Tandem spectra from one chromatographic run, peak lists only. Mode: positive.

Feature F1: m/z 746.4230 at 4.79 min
(226.104, 100) / (115.062, 56) / (384.267, 47) / (136.054, 40) / (746.422, 35) / (554.784, 35) / (102.029, 32) / (555.286, 30) / (198.106, 24) / (254.235, 24) / (356.271, 22) / (389.176, 22) / (231.082, 18) / (70.036, 15) / (385.270, 14) / (737.915, 13) / (227.106, 12) / (732.925, 12) / (737.416, 11) / (697.389, 11) / (620.307, 11) / (555.788, 11) / (738.415, 10) / (249.146, 9) / (696.886, 9) / (86.069, 9) / (732.428, 9) / (637.337, 9)

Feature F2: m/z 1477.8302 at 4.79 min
(1477.830, 100) / (966.468, 3) / (967.462, 2) / (1463.803, 1) / (1080.553, 1) / (758.394, 1) / (1081.560, 1) / (1460.820, 1) / (968.467, 1)

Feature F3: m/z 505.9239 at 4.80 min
(102.029, 100) / (136.053, 69) / (70.036, 59) / (115.062, 45) / (467.190, 36) / (503.328, 29) / (481.193, 28) / (503.208, 25) / (458.682, 24) / (121.078, 24) / (480.691, 23) / (502.701, 23) / (84.017, 23) / (489.198, 22) / (86.070, 22) / (155.060, 21) / (432.161, 21) / (97.075, 19) / (217.117, 19) / (472.187, 19) / (472.686, 17) / (268.248, 17) / (467.690, 17) / (181.076, 16) / (480.200, 16) / (410.149, 16) / (423.154, 16) / (450.669, 16)

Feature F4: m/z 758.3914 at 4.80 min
(758.391, 100) / (115.062, 54) / (226.104, 41) / (102.030, 38) / (565.775, 34) / (384.267, 29) / (254.234, 27) / (557.261, 26) / (356.272, 22) / (136.053, 21) / (566.279, 17) / (748.902, 17) / (557.762, 17) / (749.402, 14) / (736.378, 12) / (748.411, 12) / (520.330, 11) / (743.411, 11) / (736.877, 9) / (749.896, 9) / (198.107, 9) / (86.068, 8) / (559.751, 8) / (737.387, 8) / (389.171, 7) / (357.279, 7) / (621.305, 7) / (630.305, 7)

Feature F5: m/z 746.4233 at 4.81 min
(226.104, 100) / (115.062, 59) / (384.267, 42) / (136.053, 38) / (102.030, 35) / (746.422, 33) / (554.785, 31) / (254.235, 26) / (198.107, 24) / (555.286, 23) / (231.083, 22) / (356.271, 22) / (389.176, 20) / (227.106, 14) / (70.036, 14) / (737.916, 13) / (620.308, 12) / (737.416, 11) / (732.425, 11) / (732.927, 10) / (385.271, 10) / (86.069, 10) / (738.420, 9) / (249.147, 9) / (555.787, 9) / (330.157, 9) / (582.342, 9) / (84.017, 9)

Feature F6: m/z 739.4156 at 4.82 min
(226.104, 100) / (115.063, 83) / (136.054, 65) / (398.284, 51) / (102.030, 41) / (739.413, 33) / (268.251, 32) / (370.287, 25) / (540.770, 21) / (231.083, 20) / (198.106, 18) / (399.288, 17) / (389.174, 17) / (249.145, 16) / (86.070, 15) / (70.036, 15) / (541.269, 14) / (227.107, 14) / (84.017, 13) / (589.351, 13) / (730.909, 13) / (579.277, 12) / (302.125, 12) / (297.144, 10) / (101.045, 10) / (620.308, 10) / (141.081, 10) / (512.366, 9)

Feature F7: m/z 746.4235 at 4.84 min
(226.104, 100) / (115.062, 54) / (136.054, 37) / (384.267, 31) / (102.030, 29) / (554.786, 23) / (746.421, 22) / (198.106, 22) / (254.234, 20) / (231.082, 20) / (356.271, 19) / (389.174, 19) / (555.286, 16) / (70.036, 15) / (227.105, 14) / (737.915, 11) / (620.307, 10) / (732.926, 10) / (84.017, 9) / (385.271, 9) / (249.145, 8) / (732.424, 8) / (86.069, 8) / (169.115, 8) / (581.842, 8) / (737.414, 7) / (738.411, 7) / (637.335, 7)

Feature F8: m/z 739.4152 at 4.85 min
(226.103, 100) / (115.062, 88) / (136.054, 67) / (398.285, 49) / (268.250, 32) / (370.288, 31) / (102.030, 29) / (739.414, 28) / (644.010, 23) / (86.069, 21) / (737.504, 19) / (540.769, 19) / (198.107, 19) / (730.909, 18) / (231.081, 16) / (389.172, 16) / (70.036, 15) / (399.286, 15) / (297.144, 15) / (541.269, 15) / (249.147, 14) / (380.270, 14) / (588.853, 13) / (620.306, 13) / (141.081, 12) / (247.094, 12) / (101.045, 11) / (589.350, 11)

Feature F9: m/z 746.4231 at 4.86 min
(226.104, 100) / (115.063, 65) / (136.054, 52) / (102.030, 35) / (746.423, 33) / (398.283, 23) / (198.106, 22) / (70.036, 21) / (384.266, 19) / (231.082, 19) / (389.173, 17) / (547.775, 17) / (254.234, 16) / (227.107, 15) / (268.250, 14) / (554.787, 13) / (737.913, 13) / (637.335, 12) / (356.273, 12) / (86.068, 12) / (555.290, 12) / (249.145, 11) / (84.017, 11) / (620.310, 11) / (370.289, 10) / (732.924, 9) / (581.840, 8) / (548.278, 8)

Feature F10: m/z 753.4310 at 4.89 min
(226.103, 100) / (115.062, 58) / (398.283, 40) / (554.785, 34) / (136.054, 32) / (753.430, 32) / (102.030, 31) / (268.250, 24) / (198.107, 23) / (231.083, 20) / (555.286, 20) / (389.175, 20) / (370.288, 19) / (399.287, 13) / (227.106, 13) / (70.036, 13) / (620.311, 12) / (739.934, 12) / (744.923, 11) / (744.424, 10) / (739.431, 10) / (555.786, 9) / (745.428, 9) / (637.337, 9) / (84.016, 8) / (330.157, 7) / (512.368, 7) / (546.272, 7)

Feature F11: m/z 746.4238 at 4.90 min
(226.103, 100) / (115.063, 50) / (136.055, 36) / (102.030, 30) / (746.420, 23) / (398.284, 23) / (198.107, 21) / (384.266, 17) / (389.175, 17) / (84.017, 15) / (370.291, 14) / (547.774, 13) / (356.268, 13) / (86.068, 12) / (231.080, 12) / (268.250, 11) / (70.037, 10) / (737.421, 10) / (554.785, 10) / (548.281, 9) / (744.383, 9) / (227.108, 8) / (120.056, 8) / (732.920, 8) / (101.046, 8) / (743.889, 7) / (555.286, 7) / (247.095, 7)

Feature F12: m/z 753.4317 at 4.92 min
(226.104, 100) / (115.063, 52) / (398.283, 40) / (136.054, 37) / (554.784, 28) / (268.251, 27) / (102.030, 26) / (753.431, 26) / (370.288, 23) / (555.286, 21) / (198.107, 21) / (389.176, 20) / (231.083, 19) / (70.036, 16) / (399.288, 11) / (227.106, 11) / (86.069, 10) / (739.432, 10) / (744.926, 10) / (620.308, 9) / (744.425, 9) / (739.934, 8) / (637.335, 8) / (588.848, 8) / (249.147, 8) / (330.155, 8) / (745.425, 7) / (84.018, 7)

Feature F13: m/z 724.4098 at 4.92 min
(226.103, 100) / (115.062, 94) / (136.054, 67) / (368.270, 49) / (102.030, 43) / (724.406, 26) / (198.106, 23) / (86.069, 22) / (540.769, 19) / (389.176, 18) / (249.145, 17) / (541.269, 16) / (369.275, 15) / (84.017, 14) / (169.078, 14) / (70.036, 14) / (231.083, 13) / (227.104, 12) / (715.900, 12) / (340.274, 12) / (620.308, 12) / (297.144, 11) / (637.335, 11) / (574.342, 11) / (482.351, 10) / (137.056, 10) / (710.410, 10) / (101.046, 10)

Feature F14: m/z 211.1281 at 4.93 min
(98.034, 100) / (154.053, 77) / (211.126, 74) / (138.105, 69) / (70.036, 59) / (114.067, 39) / (183.130, 35) / (86.069, 21) / (130.978, 20) / (155.133, 19) / (153.045, 19) / (166.103, 15) / (155.057, 14) / (72.015, 12) / (127.060, 10) / (126.054, 9) / (194.100, 8) / (137.049, 7) / (139.108, 6) / (193.062, 6) / (92.992, 6) / (93.020, 6) / (126.016, 6)

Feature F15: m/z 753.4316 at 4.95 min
(226.104, 100) / (115.062, 57) / (136.054, 44) / (398.284, 40) / (198.108, 33) / (554.785, 33) / (102.030, 31) / (268.252, 27) / (753.430, 23) / (370.288, 23) / (555.288, 22) / (70.036, 21) / (389.176, 20) / (231.083, 18) / (227.106, 13) / (86.069, 13) / (399.287, 13) / (620.310, 12) / (249.147, 11) / (247.094, 11) / (512.367, 10) / (637.333, 9) / (744.928, 9) / (739.435, 9) / (589.350, 9) / (101.045, 8) / (330.156, 8) / (703.896, 8)

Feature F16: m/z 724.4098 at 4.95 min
(226.104, 100) / (115.062, 90) / (136.054, 68) / (368.272, 47) / (102.029, 44) / (231.082, 23) / (724.408, 22) / (389.173, 21) / (70.036, 17) / (540.769, 17) / (86.070, 17) / (541.273, 16) / (198.106, 15) / (84.017, 15) / (101.045, 14) / (249.147, 14) / (369.276, 13) / (227.105, 13) / (302.124, 12) / (620.308, 11) / (297.149, 11) / (637.336, 10) / (141.081, 9) / (482.355, 9) / (244.116, 9) / (203.087, 9) / (573.839, 9) / (247.096, 8)

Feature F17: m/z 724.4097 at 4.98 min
(115.063, 100) / (226.103, 98) / (136.053, 63) / (368.273, 46) / (102.030, 37) / (231.081, 30) / (724.410, 26) / (389.177, 22) / (86.069, 21) / (369.273, 19) / (70.035, 16) / (523.263, 15) / (198.105, 15) / (141.080, 14) / (84.017, 14) / (574.332, 13) / (120.057, 12) / (244.118, 12) / (249.143, 12) / (137.056, 12) / (541.268, 12) / (541.773, 11) / (227.104, 11) / (621.320, 11) / (540.768, 11) / (715.897, 11) / (407.212, 11) / (704.337, 10)

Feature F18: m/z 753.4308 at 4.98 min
(226.104, 100) / (115.062, 61) / (398.284, 37) / (102.030, 36) / (136.053, 33) / (554.788, 28) / (198.108, 24) / (389.175, 22) / (227.104, 21) / (753.426, 21) / (263.128, 20) / (360.182, 19) / (84.017, 18) / (268.252, 18) / (370.287, 18) / (399.290, 17) / (70.036, 17) / (231.083, 16) / (607.307, 16) / (637.338, 15) / (247.092, 14) / (555.286, 14) / (589.350, 13) / (244.116, 12) / (86.068, 12) / (344.144, 12) / (703.891, 11) / (588.842, 11)

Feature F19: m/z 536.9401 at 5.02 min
(263.125, 100) / (534.352, 67) / (535.353, 33) / (169.114, 31) / (70.036, 30) / (84.054, 24) / (136.054, 23) / (129.079, 23) / (226.140, 20) / (120.057, 18) / (166.065, 18) / (240.123, 17) / (115.063, 16) / (389.183, 16) / (102.030, 13) / (535.239, 12) / (181.081, 12) / (110.048, 11) / (197.114, 11) / (371.163, 11) / (127.065, 10) / (217.116, 10) / (215.123, 10) / (390.181, 9) / (86.070, 9) / (376.165, 9) / (461.191, 9) / (264.127, 9)

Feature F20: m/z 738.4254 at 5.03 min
(226.104, 100) / (115.063, 64) / (136.054, 46) / (368.273, 44) / (102.030, 38) / (554.785, 26) / (644.010, 22) / (198.107, 21) / (555.286, 21) / (70.036, 21) / (738.426, 20) / (231.085, 19) / (389.175, 15) / (227.104, 14) / (620.307, 11) / (369.273, 11) / (637.336, 10) / (86.070, 10) / (116.065, 10) / (72.052, 10) / (555.787, 10) / (390.181, 9) / (84.017, 8) / (249.145, 8) / (169.115, 8) / (574.343, 8) / (330.155, 8) / (724.427, 8)

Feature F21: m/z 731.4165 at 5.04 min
(226.103, 100) / (115.062, 96) / (136.053, 95) / (102.030, 43) / (382.288, 33) / (644.012, 33) / (389.176, 28) / (540.770, 28) / (70.037, 22) / (86.070, 20) / (620.308, 19) / (731.416, 19) / (541.273, 17) / (622.027, 16) / (198.106, 15) / (297.140, 15) / (84.017, 15) / (231.084, 14) / (244.114, 14) / (249.143, 14) / (227.106, 14) / (722.918, 14) / (377.007, 13) / (302.123, 12) / (247.096, 11) / (561.262, 11) / (141.080, 11) / (523.253, 10)

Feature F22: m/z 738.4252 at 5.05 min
(226.104, 100) / (115.063, 77) / (136.053, 42) / (102.029, 35) / (644.008, 35) / (368.271, 33) / (198.107, 23) / (554.782, 23) / (231.084, 19) / (389.172, 18) / (84.017, 15) / (86.069, 14) / (620.306, 13) / (70.036, 13) / (227.103, 12) / (738.423, 10) / (369.275, 10) / (637.340, 9) / (169.116, 9) / (555.287, 9) / (249.145, 9) / (263.124, 8) / (155.061, 8) / (607.302, 8) / (101.046, 7) / (330.159, 7) / (247.090, 7) / (482.354, 6)

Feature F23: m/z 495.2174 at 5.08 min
(495.215, 100) / (105.009, 88) / (211.063, 19) / (439.152, 16) / (106.012, 9) / (478.214, 7) / (440.152, 7) / (195.064, 6) / (373.176, 6) / (374.184, 5) / (419.170, 5) / (129.077, 4) / (479.214, 4) / (212.066, 4) / (154.996, 4) / (437.177, 3) / (110.047, 3) / (155.062, 3) / (229.140, 3) / (475.199, 3) / (126.997, 3) / (84.017, 3) / (383.086, 2) / (130.979, 2) / (155.996, 2) / (171.049, 2) / (230.142, 2) / (329.195, 2)

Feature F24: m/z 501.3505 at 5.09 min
(102.029, 100) / (240.218, 38) / (84.017, 37) / (132.081, 15) / (86.068, 14) / (283.250, 12) / (342.256, 12) / (155.062, 10) / (110.047, 9) / (205.179, 9) / (197.113, 8) / (241.222, 8) / (475.201, 8) / (243.119, 7) / (148.993, 7) / (129.081, 6) / (127.061, 6) / (239.081, 6) / (437.177, 6) / (211.127, 6) / (223.190, 6) / (419.176, 6) / (457.185, 5) / (245.100, 5) / (327.279, 5) / (156.057, 5) / (105.010, 5) / (499.217, 5)

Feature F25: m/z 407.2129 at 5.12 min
(407.212, 100) / (363.190, 22) / (129.080, 9) / (217.103, 7) / (197.112, 6) / (213.072, 6) / (405.256, 6) / (95.060, 5) / (364.191, 5) / (136.055, 5) / (130.978, 5) / (211.125, 4) / (164.964, 4) / (157.080, 4) / (235.118, 4) / (405.192, 4) / (335.165, 3) / (131.063, 3) / (133.078, 3) / (84.053, 3)

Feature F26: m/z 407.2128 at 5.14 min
(407.212, 100) / (363.181, 22) / (110.047, 12) / (213.074, 11) / (364.187, 8) / (217.107, 7) / (129.078, 6) / (84.052, 6) / (120.056, 6) / (133.040, 5) / (136.053, 5) / (167.074, 5) / (86.033, 4) / (273.093, 4) / (405.260, 4) / (211.128, 4) / (167.001, 4) / (221.122, 4) / (405.195, 4) / (130.978, 3) / (164.965, 3) / (152.053, 3)

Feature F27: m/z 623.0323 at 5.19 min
(540.004, 100) / (623.031, 86) / (477.985, 38) / (558.015, 34) / (475.989, 25) / (393.964, 23) / (455.982, 20) / (413.970, 15) / (331.945, 14) / (415.967, 13) / (541.006, 11) / (351.951, 11) / (289.932, 8) / (457.979, 5) / (395.959, 5) / (269.924, 5) / (353.947, 5) / (329.947, 5) / (287.936, 5) / (291.926, 5) / (290.916, 5) / (333.939, 4) / (311.936, 4) / (373.957, 4) / (559.017, 4) / (391.969, 4) / (245.923, 4) / (125.969, 4)

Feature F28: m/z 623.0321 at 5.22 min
(540.004, 100) / (623.032, 79) / (477.985, 41) / (558.015, 32) / (475.989, 24) / (393.964, 24) / (455.983, 22) / (413.971, 17) / (415.968, 14) / (331.944, 13) / (541.007, 10) / (351.952, 10) / (289.933, 9) / (457.980, 7) / (290.915, 6) / (287.935, 6) / (353.948, 5) / (269.923, 5) / (395.960, 5) / (478.984, 5) / (329.949, 5) / (333.940, 4) / (291.928, 4) / (373.958, 4) / (352.938, 4) / (125.968, 4) / (311.938, 3)

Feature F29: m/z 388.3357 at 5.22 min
(283.251, 100) / (132.079, 72) / (284.256, 21) / (114.067, 14) / (388.334, 12) / (133.082, 8) / (150.091, 8) / (176.989, 5) / (148.991, 3) / (88.051, 3) / (93.041, 2) / (71.056, 2) / (130.976, 2) / (95.058, 2) / (110.050, 2) / (240.118, 2)

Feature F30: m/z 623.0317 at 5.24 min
(540.004, 100) / (623.031, 85) / (477.985, 37) / (558.015, 32) / (393.963, 24) / (455.983, 23) / (475.990, 22) / (413.972, 16) / (331.945, 13) / (415.967, 12) / (541.007, 10) / (351.953, 8) / (289.931, 7) / (457.977, 6) / (269.924, 5) / (290.916, 5) / (395.959, 5) / (478.984, 5) / (353.947, 4) / (311.936, 4) / (287.936, 4) / (373.957, 4) / (333.940, 4) / (291.927, 4) / (329.949, 4) / (391.967, 4) / (125.968, 4)

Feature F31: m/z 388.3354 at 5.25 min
(283.251, 100) / (132.079, 75) / (284.254, 24) / (114.068, 13) / (388.334, 11) / (150.092, 7) / (70.037, 4) / (148.991, 4) / (130.980, 4) / (133.082, 4) / (88.048, 3) / (84.052, 3) / (120.059, 3) / (86.069, 3) / (95.058, 3) / (87.017, 3) / (225.030, 2) / (344.209, 2) / (285.258, 2)

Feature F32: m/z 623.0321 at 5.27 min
(540.004, 100) / (623.031, 91) / (477.985, 39) / (558.015, 35) / (393.964, 22) / (475.990, 21) / (455.982, 21) / (413.971, 16) / (415.966, 15) / (331.944, 14) / (541.007, 10) / (351.951, 9) / (457.979, 9) / (289.933, 7) / (353.947, 5) / (287.935, 5) / (373.956, 5) / (291.927, 5) / (329.948, 4) / (269.924, 4) / (478.984, 4) / (352.936, 4) / (333.941, 4) / (395.960, 4) / (274.920, 4) / (125.968, 4) / (311.937, 4)

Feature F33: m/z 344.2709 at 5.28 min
(120.042, 100) / (102.029, 63) / (74.031, 59) / (110.049, 14) / (95.060, 12) / (84.018, 10) / (280.253, 9) / (106.059, 8) / (85.074, 8) / (148.991, 7) / (326.254, 7) / (206.054, 6) / (88.048, 6) / (188.042, 5) / (283.254, 5) / (132.078, 5) / (70.032, 5) / (211.107, 5) / (129.079, 4) / (123.093, 4)

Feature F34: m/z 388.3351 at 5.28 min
(283.251, 100) / (132.079, 85) / (225.027, 62) / (284.254, 34) / (299.050, 28) / (223.047, 23) / (207.016, 15) / (226.029, 14) / (281.041, 12) / (150.091, 11) / (114.069, 9) / (70.035, 9) / (388.338, 8) / (130.977, 8) / (111.053, 7) / (300.048, 7) / (149.022, 7) / (167.038, 6) / (224.051, 6) / (301.047, 6) / (386.219, 6) / (269.232, 5) / (133.085, 5) / (102.032, 5) / (227.009, 4) / (284.995, 4) / (86.069, 4)

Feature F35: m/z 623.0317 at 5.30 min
(540.004, 100) / (623.031, 92) / (477.985, 37) / (558.015, 31) / (393.964, 23) / (475.989, 22) / (455.982, 18) / (413.971, 14) / (415.967, 13) / (331.944, 12) / (541.006, 10) / (351.952, 9) / (289.931, 6) / (457.979, 6) / (353.948, 5) / (290.916, 5) / (269.924, 4) / (373.958, 4) / (620.403, 4) / (395.960, 4) / (291.928, 4) / (333.941, 4) / (478.983, 4) / (329.948, 4) / (287.936, 4)

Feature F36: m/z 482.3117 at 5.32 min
(283.252, 100) / (284.256, 27) / (127.065, 4) / (129.078, 3) / (146.042, 3) / (228.187, 3) / (480.265, 3) / (110.046, 3) / (86.034, 3)

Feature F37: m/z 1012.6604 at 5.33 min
(441.289, 100) / (554.376, 75) / (328.202, 69) / (685.449, 64) / (653.448, 39) / (442.292, 28) / (555.381, 23) / (686.453, 22) / (227.160, 21) / (654.451, 13) / (86.069, 11) / (459.277, 11) / (329.206, 10) / (572.363, 9) / (326.233, 9) / (556.380, 9) / (199.163, 8) / (360.205, 8) / (229.103, 7) / (536.366, 6) / (687.459, 6) / (300.206, 6) / (881.559, 6) / (342.197, 5) / (245.173, 5) / (201.107, 5) / (667.433, 4) / (526.361, 4)

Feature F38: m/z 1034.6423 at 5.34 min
(1034.643, 100) / (299.043, 6) / (173.004, 5) / (707.430, 4) / (182.986, 4) / (225.000, 4) / (685.463, 3) / (708.430, 3) / (921.555, 3) / (127.016, 3) / (263.020, 3) / (443.090, 3) / (790.454, 2) / (317.054, 2) / (791.457, 2) / (709.445, 2) / (98.958, 2) / (686.456, 2) / (145.028, 2) / (441.265, 2) / (154.990, 2) / (169.000, 1) / (1032.564, 1) / (116.044, 1) / (793.475, 1) / (459.268, 1) / (653.443, 1)

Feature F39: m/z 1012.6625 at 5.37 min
(441.289, 100) / (554.376, 57) / (328.203, 53) / (685.449, 48) / (653.449, 27) / (227.161, 22) / (555.382, 19) / (686.454, 16) / (442.300, 15) / (86.070, 12) / (229.102, 11) / (395.265, 9) / (671.440, 9) / (654.452, 8) / (326.233, 8) / (199.164, 7) / (536.367, 7) / (460.283, 7) / (329.190, 6) / (246.186, 6) / (215.086, 6) / (687.482, 6) / (655.459, 6) / (443.292, 6) / (360.203, 6) / (459.280, 6) / (469.289, 6) / (201.111, 5)

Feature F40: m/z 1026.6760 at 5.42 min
(455.307, 100) / (568.395, 79) / (685.451, 73) / (342.218, 60) / (441.265, 49) / (667.464, 43) / (686.453, 28) / (456.312, 26) / (569.397, 26) / (227.161, 23) / (668.467, 17) / (328.178, 16) / (343.222, 13) / (572.364, 12) / (459.276, 11) / (442.270, 11) / (554.355, 11) / (326.235, 9) / (360.206, 7) / (86.070, 7) / (229.103, 6) / (245.172, 6) / (570.399, 6) / (895.580, 6) / (437.294, 6) / (199.164, 6) / (687.457, 5) / (669.472, 5)

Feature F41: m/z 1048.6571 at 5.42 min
(1048.658, 100) / (707.432, 5) / (804.477, 3) / (805.477, 2) / (455.304, 1) / (935.571, 1) / (568.393, 1) / (667.464, 1) / (299.042, 1) / (443.085, 1) / (708.435, 1) / (173.003, 1) / (342.214, 1) / (686.446, 1) / (936.578, 1) / (685.446, 1) / (569.398, 1) / (456.308, 1) / (182.986, 1) / (127.016, 1) / (463.250, 1) / (441.267, 1) / (806.487, 1) / (1046.646, 1) / (98.957, 1) / (343.229, 1) / (469.307, 1) / (687.462, 1)

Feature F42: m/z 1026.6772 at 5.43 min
(455.307, 100) / (568.395, 72) / (685.451, 67) / (342.219, 66) / (441.266, 47) / (667.463, 39) / (456.311, 25) / (686.453, 23) / (227.161, 23) / (569.397, 21) / (328.177, 17) / (668.467, 16) / (343.221, 13) / (459.277, 11) / (442.270, 11) / (572.364, 10) / (554.355, 10) / (326.234, 9) / (199.164, 8) / (360.204, 8) / (86.069, 7) / (245.172, 7) / (201.107, 6) / (437.298, 6) / (314.223, 6) / (229.103, 6) / (457.313, 5) / (550.385, 5)

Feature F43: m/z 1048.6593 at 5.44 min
(1048.659, 100) / (804.479, 4) / (707.433, 4) / (935.570, 2) / (685.451, 2) / (805.478, 1) / (708.435, 1) / (299.041, 1) / (568.398, 1) / (455.309, 1) / (441.267, 1) / (569.398, 1) / (936.579, 1) / (342.218, 1) / (686.450, 1) / (127.017, 1) / (456.311, 1) / (173.003, 1) / (667.459, 1) / (532.812, 1) / (443.089, 1) / (317.051, 1) / (1046.637, 1) / (709.436, 1)

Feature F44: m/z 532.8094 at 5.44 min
(476.266, 100) / (532.808, 82) / (374.724, 78) / (476.768, 52) / (410.716, 47) / (375.225, 39) / (362.195, 28) / (477.268, 27) / (411.221, 23) / (86.069, 23) / (467.258, 19) / (420.224, 17) / (362.698, 16) / (263.124, 15) / (365.720, 15) / (419.722, 13) / (366.221, 12) / (375.727, 12) / (467.760, 10) / (421.229, 10) / (129.080, 10) / (361.716, 9) / (102.030, 9) / (401.710, 9) / (352.710, 8) / (468.261, 8) / (309.269, 8) / (510.257, 8)

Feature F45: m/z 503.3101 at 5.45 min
(503.310, 100) / (459.319, 12) / (389.239, 11) / (441.310, 7) / (129.082, 7) / (110.047, 5) / (229.139, 5) / (501.330, 5) / (121.004, 4) / (309.273, 4) / (123.017, 4) / (390.240, 4)

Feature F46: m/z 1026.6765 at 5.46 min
(455.307, 100) / (568.394, 73) / (342.219, 71) / (685.450, 59) / (441.265, 50) / (667.464, 33) / (456.310, 25) / (227.161, 25) / (569.397, 21) / (686.452, 20) / (328.177, 17) / (668.467, 15) / (343.221, 13) / (572.364, 11) / (442.270, 11) / (459.278, 10) / (360.205, 9) / (86.070, 9) / (326.234, 9) / (199.163, 8) / (554.353, 8) / (229.103, 8) / (245.172, 8) / (437.296, 6) / (314.224, 6) / (687.457, 5) / (201.106, 5) / (457.313, 5)

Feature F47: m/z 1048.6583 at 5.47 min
(1048.659, 100) / (707.431, 5) / (804.478, 4) / (173.001, 3) / (935.571, 2) / (225.000, 2) / (299.039, 2) / (127.016, 2) / (708.445, 2) / (805.476, 1) / (182.987, 1) / (281.028, 1) / (443.087, 1) / (317.049, 1) / (263.018, 1) / (455.312, 1) / (568.400, 1) / (342.216, 1) / (227.162, 1) / (806.480, 1) / (686.460, 1) / (1046.634, 1) / (936.594, 1) / (441.266, 1) / (569.394, 1) / (822.493, 1) / (109.005, 1) / (145.028, 1)

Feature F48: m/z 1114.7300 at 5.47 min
(469.323, 100) / (582.409, 80) / (759.489, 71) / (441.265, 54) / (356.235, 54) / (681.482, 40) / (583.415, 26) / (760.492, 25) / (470.327, 21) / (682.485, 18) / (227.160, 18) / (328.178, 16) / (533.316, 15) / (442.269, 13) / (357.239, 12) / (1096.721, 11) / (741.476, 10) / (646.404, 10) / (86.069, 9) / (554.352, 9) / (326.234, 9) / (515.303, 8) / (564.399, 8) / (434.242, 8) / (909.600, 8) / (199.165, 7) / (416.231, 7) / (761.492, 7)

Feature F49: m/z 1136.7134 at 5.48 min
(1136.713, 100) / (818.497, 5) / (781.474, 3) / (819.490, 2) / (782.480, 2) / (582.408, 1) / (441.267, 1) / (356.238, 1) / (759.496, 1) / (1118.705, 1) / (576.841, 1) / (820.497, 1) / (760.479, 1) / (463.246, 1) / (577.353, 1) / (682.479, 1) / (583.413, 1) / (173.109, 1)

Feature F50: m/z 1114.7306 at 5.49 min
(469.323, 100) / (582.410, 81) / (759.489, 70) / (356.236, 66) / (441.266, 61) / (681.481, 43) / (470.327, 27) / (583.415, 26) / (760.492, 25) / (682.484, 21) / (227.160, 19) / (328.177, 18) / (442.269, 16) / (533.318, 14) / (357.239, 12) / (741.480, 11) / (554.355, 9) / (416.235, 9) / (86.069, 9) / (434.243, 8) / (564.400, 8) / (646.405, 8) / (761.501, 8) / (206.122, 8) / (584.417, 7) / (326.235, 7) / (1096.727, 7) / (909.598, 7)

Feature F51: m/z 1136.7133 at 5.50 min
(1136.713, 100) / (781.467, 4) / (818.486, 4) / (819.499, 1) / (782.495, 1) / (356.240, 1) / (582.400, 1) / (576.855, 1) / (442.279, 1) / (583.408, 1)

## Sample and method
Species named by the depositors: Skin microbe isolates
Mass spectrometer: impact HD
Study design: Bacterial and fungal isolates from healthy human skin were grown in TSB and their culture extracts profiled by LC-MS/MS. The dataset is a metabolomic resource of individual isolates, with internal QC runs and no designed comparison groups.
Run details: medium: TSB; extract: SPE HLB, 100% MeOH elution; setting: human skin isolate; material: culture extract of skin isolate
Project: Human Skin Microbiome Isolates
